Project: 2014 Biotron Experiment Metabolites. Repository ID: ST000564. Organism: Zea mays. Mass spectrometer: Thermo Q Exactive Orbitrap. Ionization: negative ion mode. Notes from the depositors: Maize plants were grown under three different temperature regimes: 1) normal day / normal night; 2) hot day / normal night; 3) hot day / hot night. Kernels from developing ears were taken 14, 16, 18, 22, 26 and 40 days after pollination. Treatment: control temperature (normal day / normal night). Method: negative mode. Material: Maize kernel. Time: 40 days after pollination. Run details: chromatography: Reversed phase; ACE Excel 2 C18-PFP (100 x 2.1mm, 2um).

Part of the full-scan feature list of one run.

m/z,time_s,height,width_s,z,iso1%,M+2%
145.0869,564,2.0e5,9,-,-,-
213.0741,564,7.2e4,9,-,-,-
303.0511,565,1.2e5,5,1,16,-
899.2371,565,7.1e4,5,1,55,19
112.9723,565,6.9e4,9,-,-,-
90.9937,565,4.3e4,9,-,-,-
112.9545,565,3.9e4,6,-,-,-
96.9597,566,1.9e5,7,-,-,-
180.9891,567,1.2e5,17,-,-,-
75.0081,568,8.7e4,11,-,-,-
90.9935,568,4.0e4,2,-,-,-
78.9585,568,3.2e4,30,-,-,-
804.7113,568,4.8e4,13,2,95,-
113.0161,569,3.8e4,2,-,-,-
112.9534,569,4.6e4,2,-,-,-
90.9800,569,3.1e4,2,-,-,-
199.0972,570,6.2e4,6,-,-,-
96.9597,570,1.9e5,2,-,-,-
146.9610,570,1.6e5,12,-,-,-
113.0174,570,4.7e4,3,-,-,-
96.9597,572,1.8e5,2,-,-,-
112.9542,572,4.6e4,4,-,-,-
333.0611,573,7.6e4,5,1,24,-
323.0767,573,3.5e4,5,-,-,-
90.9935,573,4.7e4,4,-,-,-
113.0169,573,4.4e4,2,-,-,-
892.2423,573,3.6e4,10,-,-,-
91.0259,573,3.0e4,6,-,-,-
578.1513,574,4.7e4,8,-,-,-
529.1916,574,1.3e5,4,1,28,-
395.2110,574,9.6e4,4,1,20,-
214.1444,575,1.3e5,4,-,-,-
245.0455,575,5.9e4,4,1,27,-
91.0127,575,4.9e4,26,-,-,-
287.0557,575,4.9e4,5,-,-,-
113.0177,575,4.4e4,2,-,-,-
704.2193,575,3.0e4,4,1,40,-
389.1816,576,1.7e5,4,1,23,-
411.1637,576,1.5e5,4,1,23,-
227.0926,576,8.1e4,5,-,-,-
479.1512,576,4.6e4,4,1,19,-
89.0240,577,1.5e5,54,-,-,-
96.9597,577,2.0e5,5,-,-,-
112.9531,577,4.6e4,3,-,-,-
112.9725,578,6.9e4,10,-,-,-
925.2512,578,2.9e4,15,-,-,-
289.0718,578,4.5e4,5,1,21,-
796.7115,578,3.8e4,13,-,-,-
112.9545,578,3.9e4,4,-,-,-
100.0036,579,6.4e4,86,-,-,-
574.1569,579,4.1e4,5,1,32,-
285.0403,579,6.9e4,4,1,15,-
96.9597,580,1.8e5,2,-,-,-
113.0172,580,4.4e4,6,-,-,-
91.0261,580,3.0e4,6,-,-,-
547.1763,581,7.1e4,4,1,37,-
243.1232,581,3.5e4,5,-,-,-
89.0240,583,1.4e5,10,1,3,-
227.1284,583,6.5e4,5,-,-,-
93.0075,584,1.1e5,90,-,-,-
75.0081,584,9.3e4,27,-,-,-
813.7184,584,3.4e4,20,-,-,-
113.0177,585,4.6e4,2,-,-,-
91.0265,585,2.9e4,2,-,-,-
96.9597,585,1.9e5,6,-,-,-
106.0408,585,3.0e4,1,-,-,-
379.1658,586,6.6e4,4,1,21,-
113.0164,586,3.6e4,2,-,-,-
199.0972,587,5.6e4,6,-,-,-
159.1026,588,4.3e4,6,-,-,-
237.1128,588,8.2e4,5,1,16,-
96.9597,589,1.9e5,3,-,-,-
112.9721,589,5.7e4,3,-,-,-
813.2171,589,4.3e4,11,-,-,-
91.0258,589,2.9e4,9,-,-,-
128.0101,589,7.3e4,416,-,-,-
257.1003,590,4.2e4,13,-,-,-
112.9548,590,3.8e4,3,-,-,-
171.1027,590,1.5e5,15,-,-,-
144.0454,590,6.7e4,7,-,-,-
167.0347,590,5.1e4,6,-,-,-
239.0899,590,2.9e4,9,-,-,-
435.1290,591,3.8e4,4,1,32,-
409.1762,591,9.4e4,5,-,-,-
455.0719,591,4.1e4,5,-,-,-
189.1132,592,1.5e5,16,-,-,-
193.0901,592,3.2e4,5,-,-,-
100.9333,592,3.0e4,89,-,-,-
637.6685,592,2.9e4,7,-,-,-
78.9584,593,2.9e4,19,-,-,-
243.1233,593,3.0e4,4,-,-,-
112.9725,593,7.6e4,10,-,-,-
90.9937,593,4.9e4,8,-,-,-
113.0173,594,4.5e4,2,-,-,-
91.0264,594,2.9e4,2,-,-,-
89.0240,594,1.5e5,8,-,-,-
433.1130,594,3.8e4,3,1,24,-
92.0065,595,2.2e5,24,-,-,-
439.1865,595,1.1e5,4,1,26,-
493.1597,596,4.3e4,4,1,46,-
697.4178,596,3.4e4,5,1,46,-
113.1101,596,3.3e4,12,-,-,-
447.1541,596,4.2e4,4,1,24,-
112.9533,597,4.9e4,5,-,-,-
90.9799,597,3.1e4,6,-,-,-
223.0949,598,6.7e4,4,-,-,-
201.1129,598,2.9e5,5,1,12,-
403.1400,598,3.8e4,3,1,27,-
287.0558,599,1.1e5,5,1,21,-
96.9597,599,2.0e5,3,-,-,-
897.3026,599,2.9e4,5,-,-,-
523.1695,600,4.8e4,4,1,35,-
331.1551,600,3.1e4,4,-,-,-
477.1639,600,7.0e4,5,1,33,-
140.9861,600,6.9e4,67,-,-,-
435.1915,601,4.5e4,14,1,40,-
343.2120,602,3.2e4,9,-,-,-
96.9597,602,2.0e5,4,-,-,-
193.0505,602,4.8e4,6,-,-,-
146.9610,602,1.5e5,28,-,-,-
90.9935,603,4.0e4,2,-,-,-
228.9935,604,3.0e5,36,-,-,-
561.1910,604,3.8e4,3,1,24,-
553.1798,604,4.5e4,4,1,21,-
439.1862,605,2.8e5,5,1,26,5
485.1920,605,1.3e5,4,1,31,-
241.1081,605,5.0e4,5,-,-,-
461.1698,605,3.6e4,4,1,35,-
239.0924,605,3.4e4,6,-,-,-
195.1024,605,3.3e4,5,-,-,-
475.1645,605,3.2e4,4,1,28,-
96.9597,605,2.0e5,2,-,-,-
137.0243,606,1.7e5,12,-,-,-
205.0116,606,2.9e4,12,-,-,-
113.0167,607,4.9e4,2,-,-,-
84.9902,608,7.0e4,268,-,-,-
78.9585,608,3.2e4,33,-,-,-
228.1601,609,2.0e5,4,1,14,-
296.1473,609,3.1e4,4,-,-,-
96.9597,609,1.9e5,4,-,-,-
146.9610,610,1.7e5,11,-,-,-
347.2437,610,4.0e4,4,1,29,-
89.0240,610,1.5e5,21,-,-,-
159.9789,610,3.2e4,151,-,-,-
259.0610,611,3.9e4,4,1,22,-
96.9597,611,1.9e5,2,-,-,-
112.9724,612,9.1e4,9,-,-,-
90.9938,612,5.5e4,9,-,-,-
92.0065,612,2.1e5,2,-,-,-
381.0284,612,3.2e4,5,-,-,-
112.9603,613,2.9e4,10,-,-,-
113.0163,614,4.3e4,5,-,-,-
449.2759,614,4.2e4,7,1,31,-
92.0065,615,2.3e5,17,-,-,-
329.2330,615,7.9e4,4,1,25,-
154.9959,615,5.8e4,221,-,-,-
96.9597,616,1.9e5,2,-,-,-
127.0149,616,1.1e5,213,-,-,-
91.0127,616,5.1e4,25,-,-,-
113.0166,616,4.9e4,8,-,-,-
456.2596,616,1.3e5,4,1,22,7
155.0714,617,4.8e4,6,-,-,-
173.9260,617,3.4e4,80,-,-,-
239.0922,617,9.4e4,6,1,14,-
170.9444,618,1.1e5,117,-,-,-
225.1128,620,4.1e4,5,-,-,-
96.9597,620,2.0e5,7,-,-,-
181.0870,621,4.6e4,6,1,21,-
347.2434,621,3.8e4,4,1,33,-
146.9235,621,3.7e4,242,-,-,-
327.2167,621,9.5e4,6,-,-,-
159.1026,622,1.7e5,7,1,12,-
213.1131,623,6.1e4,5,1,15,-
227.0900,623,5.0e4,7,-,-,-
264.0124,623,4.1e4,7,-,-,-
193.0868,623,5.3e4,5,-,-,-
140.9861,624,7.7e4,27,-,-,-
607.1555,624,9.8e4,5,1,37,5
942.2656,624,4.8e4,7,1,56,-
311.9340,624,4.0e4,157,-,-,-
100.0037,624,6.4e4,210,-,-,-
113.1101,624,3.3e4,13,-,-,-
529.1383,624,2.9e4,4,1,45,-
146.9610,625,1.6e5,34,-,-,-
89.0240,625,1.5e5,11,-,-,-
75.0080,625,9.7e4,33,-,-,-
493.1608,625,3.1e4,5,-,-,-
112.9547,625,4.4e4,3,-,-,-
112.9725,626,7.7e4,5,-,-,-
447.1296,627,2.3e5,4,1,25,5
331.2481,627,5.3e4,4,1,21,-
561.1220,627,3.6e4,4,1,41,-
493.1345,628,6.4e4,4,1,25,-
113.0184,628,3.1e4,5,-,-,-
113.0176,629,5.3e4,20,-,-,-
379.0100,629,3.5e4,6,-,-,-
138.0196,630,8.7e4,21,1,6,-
96.9597,631,2.0e5,8,-,-,-
211.0973,632,5.2e4,4,-,-,-
140.9861,632,8.4e4,8,-,-,-
